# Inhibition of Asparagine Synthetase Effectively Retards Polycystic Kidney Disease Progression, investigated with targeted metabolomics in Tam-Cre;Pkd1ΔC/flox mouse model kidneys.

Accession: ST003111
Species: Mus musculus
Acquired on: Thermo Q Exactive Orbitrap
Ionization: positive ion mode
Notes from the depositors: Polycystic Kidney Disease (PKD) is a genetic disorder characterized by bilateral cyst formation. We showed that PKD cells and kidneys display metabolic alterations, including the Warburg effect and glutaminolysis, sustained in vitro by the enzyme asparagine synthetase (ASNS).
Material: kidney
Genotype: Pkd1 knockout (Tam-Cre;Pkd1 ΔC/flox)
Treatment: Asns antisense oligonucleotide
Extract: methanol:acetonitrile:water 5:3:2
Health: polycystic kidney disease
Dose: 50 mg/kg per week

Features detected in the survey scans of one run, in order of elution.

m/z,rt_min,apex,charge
816.551,3.76,1.1e5,2
566.322,3.76,1.1e5,-
754.537,3.76,1.1e5,-
258.146,3.76,1.1e5,-
802.536,3.76,1.1e5,-
774.543,3.76,1.1e5,1
371.163,3.76,9.6e4,-
216.923,3.76,9.5e4,-
829.054,3.76,8.8e4,-
92.062,3.76,8.7e4,-
808.487,3.76,8.0e4,-
184.889,3.76,6.3e4,-
261.131,3.76,6.0e4,-
764.523,3.77,1.0e6,-
756.553,3.77,8.6e5,1
830.570,3.77,7.7e5,1
768.554,3.77,7.1e5,1
165.113,3.77,5.8e5,-
725.557,3.77,4.8e5,1
832.585,3.77,4.4e5,1
840.588,3.77,4.4e5,1
790.538,3.77,4.3e5,1
330.204,3.77,3.6e5,-
88.112,3.77,3.4e5,-
289.177,3.77,3.1e5,-
848.539,3.77,3.0e5,1
84.286,3.77,3.0e5,-
69.045,3.77,2.9e5,-
130.159,3.77,2.6e5,-
590.322,3.77,2.5e5,1
896.539,3.77,2.3e5,1
806.062,3.77,2.2e5,1
818.568,3.77,2.1e5,1
86.953,3.77,2.1e5,-
194.118,3.77,2.0e5,-
854.568,3.77,2.0e5,-
772.526,3.77,2.0e5,1
118.123,3.77,1.9e5,-
242.925,3.77,1.8e5,-
793.053,3.77,1.8e5,-
248.164,3.77,1.7e5,-
115.123,3.77,1.7e5,-
766.535,3.77,1.5e5,1
88.066,3.77,1.4e5,-
103.956,3.77,1.4e5,-
874.555,3.77,1.3e5,-
84.398,3.77,1.2e5,-
768.585,3.77,1.1e5,1
778.536,3.77,1.1e5,-
89.731,3.77,1.1e5,-
86.729,3.77,1.1e5,-
798.568,3.77,1.1e5,-
741.529,3.77,9.7e4,-
106.086,3.77,9.7e4,-
838.574,3.77,9.6e4,-
136.062,3.77,9.5e4,-
812.672,3.77,8.4e4,-
743.543,3.77,8.3e4,-
87.064,3.77,8.1e4,-
838.633,3.77,8.0e4,-
810.568,3.77,7.3e4,2
833.651,3.77,7.3e4,-
176.143,3.77,7.2e4,-
104.107,3.77,7.1e4,-
717.526,3.77,7.0e4,-
821.562,3.77,6.7e4,2
791.579,3.77,6.5e4,-
545.343,3.77,6.1e4,-
723.541,3.77,6.0e4,-
88.178,3.77,5.8e4,-
230.140,3.77,1.1e6,-
568.340,3.77,5.6e5,1
353.220,3.77,4.3e5,-
194.154,3.77,3.8e5,-
796.526,3.77,3.3e5,1
121.966,3.77,3.1e5,-
844.525,3.77,2.7e5,1
820.526,3.77,2.4e5,1
226.217,3.77,2.2e5,-
123.964,3.77,2.2e5,-
206.140,3.77,1.7e5,-
213.142,3.77,1.2e5,-
150.128,3.77,1.2e5,-
182.190,3.77,1.1e5,-
441.188,3.77,8.5e4,-
785.653,3.77,7.9e4,-
747.610,3.77,7.8e4,-
200.972,3.78,9.8e5,-
118.086,3.78,9.1e5,-
224.989,3.78,7.8e5,-
182.962,3.78,5.9e5,-
221.994,3.78,3.6e5,-
572.335,3.78,1.2e5,-
241.204,3.78,1.4e6,2
354.932,3.78,7.0e5,-
315.929,3.78,4.5e5,-
190.489,3.78,3.7e5,-
818.606,3.79,1.4e6,1
143.981,3.79,1.2e6,-
332.916,3.79,1.2e6,-
334.912,3.79,9.7e5,-
401.266,3.79,9.0e5,-
69.994,3.79,8.5e5,-
834.601,3.79,8.2e5,1
293.885,3.79,7.5e5,-
291.890,3.79,7.1e5,-
766.575,3.79,6.1e5,1
190.978,3.79,6.1e5,-
163.965,3.79,5.9e5,-
106.520,3.79,5.3e5,-
407.748,3.79,5.3e5,-
125.972,3.79,4.0e5,-
419.748,3.79,3.6e5,-
370.246,3.79,3.4e5,-
816.590,3.79,3.1e5,-
390.728,3.79,3.0e5,-
732.554,3.79,2.8e5,-
92.005,3.79,2.4e5,-
147.952,3.79,2.1e5,-
161.970,3.79,1.5e6,-
133.530,3.79,1.5e6,-
117.960,3.79,1.3e6,-
786.602,3.79,1.2e6,1
145.954,3.79,1.2e6,-
185.983,3.79,1.2e6,-
112.517,3.79,1.1e6,-
289.889,3.79,1.1e6,-
120.026,3.79,1.1e6,-
92.503,3.79,1.1e6,-
228.008,3.79,1.1e6,-
133.033,3.79,1.1e6,-
181.014,3.79,1.1e6,-
91.008,3.79,1.0e6,-
151.035,3.79,1.0e6,-
735.573,3.79,9.9e5,-
101.012,3.79,9.1e5,-
120.526,3.79,9.0e5,-
108.518,3.79,8.0e5,-
184.485,3.79,7.8e5,-
78.999,3.79,7.5e5,-
113.528,3.79,7.5e5,-
187.981,3.79,7.2e5,-
101.010,3.79,6.8e5,-
92.006,3.79,6.3e5,-
91.006,3.79,6.1e5,-
132.032,3.79,5.5e5,-
118.028,3.79,5.4e5,-
291.885,3.79,5.0e5,-
102.509,3.79,4.9e5,-
412.740,3.79,4.0e5,-
145.981,3.79,3.8e5,-
102.553,3.79,3.8e5,-
83.038,3.79,3.7e5,-
133.975,3.79,3.7e5,-
208.015,3.79,3.5e5,-
379.243,3.79,3.5e5,2
307.900,3.79,3.5e5,-
114.526,3.79,3.4e5,-
93.503,3.79,3.3e5,-
113.515,3.79,3.3e5,-
160.984,3.79,3.2e5,-
142.984,3.79,3.2e5,-
114.518,3.79,2.9e5,-
152.047,3.79,2.6e5,-
330.916,3.79,1.4e6,-
73.532,3.79,1.4e6,-
113.518,3.79,1.4e6,-
140.962,3.79,1.3e6,-
100.011,3.79,1.1e6,-
185.997,3.79,1.0e6,-
94.546,3.79,1.0e6,-
95.044,3.79,9.3e5,-
401.761,3.79,8.7e5,2
102.536,3.79,8.3e5,-
211.011,3.79,7.5e5,-
121.023,3.79,7.4e5,-
114.558,3.79,6.6e5,-
131.023,3.79,6.2e5,-
410.725,3.79,6.0e5,2
94.547,3.79,5.9e5,-
332.911,3.79,5.8e5,-
399.264,3.79,5.6e5,-
480.713,3.79,5.4e5,-
133.031,3.79,5.2e5,-
406.250,3.79,5.0e5,-
183.010,3.79,4.5e5,-
101.010,3.79,4.4e5,-
286.892,3.79,4.3e5,-
123.040,3.79,4.0e5,-
176.492,3.79,3.9e5,-
421.277,3.79,3.8e5,-
169.984,3.79,3.3e5,-
481.712,3.79,3.3e5,-
157.988,3.79,3.2e5,-
408.746,3.79,2.9e5,-
267.126,3.79,2.9e5,-
744.591,3.79,2.5e5,-
210.013,3.79,2.3e5,-
432.250,3.79,1.6e5,-
167.013,3.80,1.5e6,-
125.986,3.80,1.4e6,-
153.993,3.80,1.2e6,-
420.258,3.80,1.1e6,-
112.967,3.80,9.4e5,-
108.023,3.80,9.3e5,-
422.761,3.80,8.6e5,2
424.759,3.80,8.3e5,2
172.977,3.80,7.9e5,-
131.022,3.80,7.4e5,-
442.748,3.80,6.5e5,2
438.298,3.80,6.0e5,-
430.250,3.80,5.7e5,-
83.536,3.80,5.5e5,-
130.035,3.80,5.1e5,-
327.918,3.80,4.1e5,-
402.735,3.80,4.0e5,-
504.714,3.80,3.9e5,-
479.333,3.80,3.8e5,-
425.756,3.80,3.6e5,-
134.530,3.80,3.6e5,-
313.929,3.80,3.4e5,-
418.250,3.80,3.2e5,-
437.767,3.80,3.1e5,-
271.894,3.80,2.8e5,-
120.030,3.80,2.5e5,-
326.937,3.80,2.4e5,-
108.524,3.80,2.3e5,-
118.029,3.80,2.2e5,-
702.563,3.80,2.0e5,-
137.038,3.80,1.1e6,-
175.492,3.80,7.0e5,-
410.762,3.80,4.9e5,-
150.996,3.80,4.7e5,-
750.544,3.80,4.2e5,1
410.751,3.80,4.1e5,-
408.250,3.80,4.1e5,-
552.403,3.80,3.4e5,-
412.242,3.80,3.4e5,-
432.257,3.80,3.4e5,-
445.766,3.80,3.0e5,-
746.606,3.80,2.9e5,-
497.723,3.80,1.7e5,-
168.999,3.81,9.7e5,-
165.983,3.81,8.3e5,-
161.494,3.81,6.3e5,2
765.526,3.81,4.5e5,1
163.984,3.81,3.9e5,-
203.022,3.81,3.8e5,-
129.524,3.81,3.4e5,-
342.278,3.81,3.2e5,-
147.994,3.81,3.1e5,-
155.975,3.81,3.0e5,-
437.252,3.81,2.7e5,-
182.980,3.81,2.6e5,-
371.264,3.81,2.6e5,-
124.978,3.81,2.3e5,-
123.049,3.81,2.0e5,-
126.031,3.81,1.9e5,-
504.215,3.81,1.8e5,-
178.991,3.81,1.2e6,-
420.764,3.81,9.4e5,2
117.024,3.81,9.2e5,-
181.996,3.81,8.3e5,-
131.035,3.81,7.8e5,-
127.972,3.81,6.9e5,-
389.727,3.81,6.5e5,2
96.011,3.81,6.3e5,-
166.991,3.81,6.1e5,-
191.001,3.81,6.1e5,-
140.951,3.81,6.0e5,-
444.764,3.81,6.0e5,2
193.504,3.81,5.8e5,-
119.514,3.81,5.7e5,-
352.291,3.81,5.6e5,2
196.994,3.81,5.2e5,-
117.026,3.81,5.1e5,-
701.559,3.81,4.9e5,-
433.765,3.81,4.1e5,-
431.748,3.81,4.1e5,-
479.713,3.81,4.0e5,-
405.740,3.81,3.8e5,-
385.724,3.81,3.6e5,-
429.750,3.81,3.4e5,-
421.257,3.81,3.3e5,-
397.724,3.81,3.2e5,-
443.756,3.81,2.9e5,-
126.030,3.81,2.7e5,-
742.539,3.81,2.3e5,-
566.382,3.81,2.2e5,-
137.964,3.81,2.1e5,-
237.020,3.81,1.5e5,-
407.756,3.82,9.8e5,2
300.633,3.82,9.1e5,-
125.964,3.82,5.6e5,-
405.750,3.82,4.6e5,-
301.631,3.82,4.5e5,-
96.515,3.82,4.2e5,-
433.298,3.82,4.1e5,2
150.988,3.82,3.6e5,-
435.759,3.82,3.2e5,-
413.252,3.82,3.0e5,-
411.252,3.82,3.0e5,-
417.740,3.82,3.0e5,-
415.772,3.82,2.8e5,-
152.489,3.82,2.8e5,-
790.575,3.82,2.7e5,-
736.576,3.82,2.6e5,-
398.732,3.82,2.5e5,-
422.274,3.82,2.4e5,-
789.620,3.82,2.2e5,-
716.523,3.82,2.0e5,-
409.724,3.82,1.2e6,2
436.766,3.82,9.7e5,2
288.633,3.82,7.7e5,-
478.329,3.82,7.3e5,-
119.029,3.82,5.4e5,-
259.620,3.82,4.9e5,-
464.314,3.82,4.6e5,-
422.732,3.82,3.9e5,2
172.991,3.82,3.4e5,-
740.523,3.82,3.1e5,-
291.647,3.82,3.0e5,-
503.713,3.82,3.0e5,-
113.029,3.82,2.3e5,-
82.022,3.82,2.1e5,-
411.740,3.83,7.4e5,-
378.243,3.83,6.9e5,2
417.750,3.83,3.8e5,-
115.527,3.83,3.1e5,-
94.547,3.83,2.7e5,-
415.261,3.83,1.0e6,2
494.324,3.83,5.2e5,-
131.023,3.83,3.5e5,-
410.732,3.83,3.1e5,-
84.081,3.83,2.8e5,-
98.016,3.83,2.6e5,-
393.740,3.83,2.0e5,-
117.028,3.83,7.4e5,-
274.625,3.83,4.0e5,-
181.996,3.83,3.5e5,-
379.251,3.83,2.4e5,-
416.264,3.83,1.7e5,-
206.020,3.84,2.5e5,-
201.975,3.84,1.9e5,-
423.740,3.84,1.4e5,-
110.009,3.85,2.6e5,-
79.018,3.85,1.6e5,-
115.964,3.86,1.3e6,-
310.664,3.86,3.3e5,-
341.924,3.86,2.0e5,-
524.371,3.86,1.0e6,1
70.013,3.87,2.0e5,-
140.991,3.87,1.4e5,-
310.162,3.87,9.2e5,1
131.023,3.87,2.2e5,-
441.188,3.87,1.7e5,-
429.213,3.87,1.6e5,-
261.465,3.87,1.3e5,-
131.035,3.88,4.5e5,-
247.468,3.88,1.2e5,-
91.028,3.88,2.0e5,-
108.523,3.88,1.5e5,-
119.957,3.88,1.1e5,-
113.029,3.88,3.1e5,-
415.171,3.88,2.3e5,-
69.495,3.88,1.9e5,-
191.001,3.89,1.5e5,-
131.930,3.89,9.5e5,-
89.009,3.89,9.1e5,-
213.983,3.89,6.6e5,-
320.883,3.89,5.1e5,-
170.961,3.89,3.8e5,-
201.976,3.89,3.3e5,-
330.675,3.89,2.2e5,-
316.891,3.89,2.0e5,-
145.986,3.89,1.8e5,-
270.106,3.89,1.8e5,-
119.029,3.90,5.7e5,-
295.871,3.90,3.2e5,-
122.964,3.90,3.0e5,-
149.940,3.90,2.9e5,-
133.927,3.90,2.5e5,-
96.961,3.90,2.2e5,-
113.518,3.90,2.0e5,-
173.957,3.90,1.9e5,-
279.857,3.90,1.7e5,-
318.887,3.90,1.4e6,-
196.017,3.90,7.4e5,-
129.536,3.90,4.8e5,-
125.536,3.90,4.1e5,-
277.860,3.90,3.7e5,-
131.023,3.90,3.3e5,-
199.029,3.90,2.9e5,-
77.001,3.90,2.3e5,-
158.973,3.90,1.4e5,-
199.975,3.91,1.3e6,-
89.008,3.91,1.2e6,-
105.520,3.91,1.1e6,-
117.028,3.91,7.5e5,-
131.035,3.91,7.2e5,-
